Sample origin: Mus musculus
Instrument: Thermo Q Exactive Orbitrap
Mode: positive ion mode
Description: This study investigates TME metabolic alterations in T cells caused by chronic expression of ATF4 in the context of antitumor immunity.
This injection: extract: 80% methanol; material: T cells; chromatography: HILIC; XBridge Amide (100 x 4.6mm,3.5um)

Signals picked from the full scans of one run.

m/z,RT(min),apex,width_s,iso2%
166.093,8.69,5.1e4,17,-
126.013,8.69,4.9e4,8,-
420.014,8.69,4.7e4,20,-
132.097,8.71,5.7e5,40,-
127.021,8.71,3.3e5,20,-
376.051,8.71,3.1e5,17,-
393.077,8.71,1.5e5,17,-
127.019,8.71,1.5e5,20,-
165.976,8.71,1.3e5,23,-
539.022,8.71,1.2e5,12,-
518.092,8.71,1.1e5,17,-
523.047,8.71,9.5e4,17,-
435.989,8.71,9.2e4,23,-
501.065,8.71,8.2e4,13,-
288.992,8.71,6.9e4,22,-
513.095,8.71,6.1e4,8,-
202.144,8.71,4.7e4,40,-
773.073,8.71,4.7e4,10,-
195.076,8.71,4.3e4,330,-
626.078,8.71,4.2e4,7,-
230.186,8.71,4.0e4,52,-
168.091,8.71,3.7e4,84,-
187.958,8.71,3.2e4,12,-
664.033,8.71,3.0e4,13,-
137.046,8.71,2.8e4,17,-
126.018,8.74,3.7e5,8,-
126.027,8.74,3.2e5,20,-
126.017,8.74,3.1e5,17,-
116.066,8.74,2.8e5,5,-
257.116,8.74,1.8e5,22,-
414.007,8.74,1.7e5,20,-
118.082,8.74,1.4e5,32,-
491.114,8.74,9.3e4,10,-
108.011,8.74,9.1e4,20,-
126.006,8.74,8.7e4,18,-
126.038,8.74,7.0e4,17,-
126.030,8.74,6.5e4,18,-
164.981,8.74,6.2e4,17,-
166.080,8.74,5.9e4,59,-
529.069,8.74,5.7e4,8,-
116.084,8.74,5.6e4,13,-
118.071,8.74,3.7e4,57,-
132.097,8.77,6.6e5,20,-
201.933,8.77,2.7e5,30,-
404.055,8.77,5.7e4,12,-
237.152,8.77,2.9e4,18,-
388.081,8.80,7.5e4,12,-
175.119,8.80,3.9e4,15,-
153.066,8.80,3.8e4,44,-
154.061,8.80,3.5e4,10,-
116.079,8.80,3.3e4,13,-
185.960,8.82,4.4e5,32,-
116.066,8.82,3.9e5,10,-
116.074,8.82,3.2e5,15,56
157.097,8.82,2.9e5,23,-
116.076,8.82,2.0e5,15,-
174.124,8.82,1.6e5,17,-
164.092,8.82,1.5e5,47,-
348.929,8.82,6.3e4,28,-
60.064,8.82,5.3e4,13,-
426.037,8.82,5.1e4,7,-
211.012,8.82,4.9e4,25,-
132.061,8.82,4.8e4,64,-
220.108,8.82,3.3e4,69,-
177.102,8.82,2.9e4,37,-
231.134,8.85,4.6e5,17,-
132.085,8.85,1.6e5,10,-
299.232,8.85,1.5e5,23,-
491.322,8.85,7.1e4,22,-
205.068,8.85,6.8e4,10,-
120.102,8.85,6.4e4,10,-
248.149,8.85,5.0e4,23,-
166.093,8.85,4.7e4,20,-
142.086,8.85,3.3e4,150,-
204.142,8.85,2.7e4,18,-
116.075,8.88,3.7e5,18,48
116.066,8.88,3.3e5,12,-
247.057,8.88,3.1e5,17,-
117.068,8.88,1.7e5,20,-
191.982,8.88,1.7e5,15,-
132.113,8.88,9.3e4,10,-
116.057,8.88,6.5e4,15,-
116.080,8.88,6.4e4,10,-
269.039,8.88,5.1e4,12,-
156.138,8.88,2.4e4,10,-
116.067,8.91,2.6e5,8,-
154.026,8.91,4.7e4,10,-
178.006,8.91,4.0e4,10,-
99.092,8.91,3.5e4,15,-
176.008,8.94,4.6e5,13,-
160.034,8.94,3.0e5,15,-
132.144,8.94,3.6e4,8,-
216.001,8.94,3.6e4,8,-
205.118,8.94,3.0e4,24,-
105.070,8.94,3.0e4,54,-
258.011,8.94,3.0e4,12,-
189.134,8.96,3.2e5,12,-
118.122,8.96,2.6e5,19,-
127.050,8.96,2.4e5,15,-
243.170,8.96,2.3e5,20,-
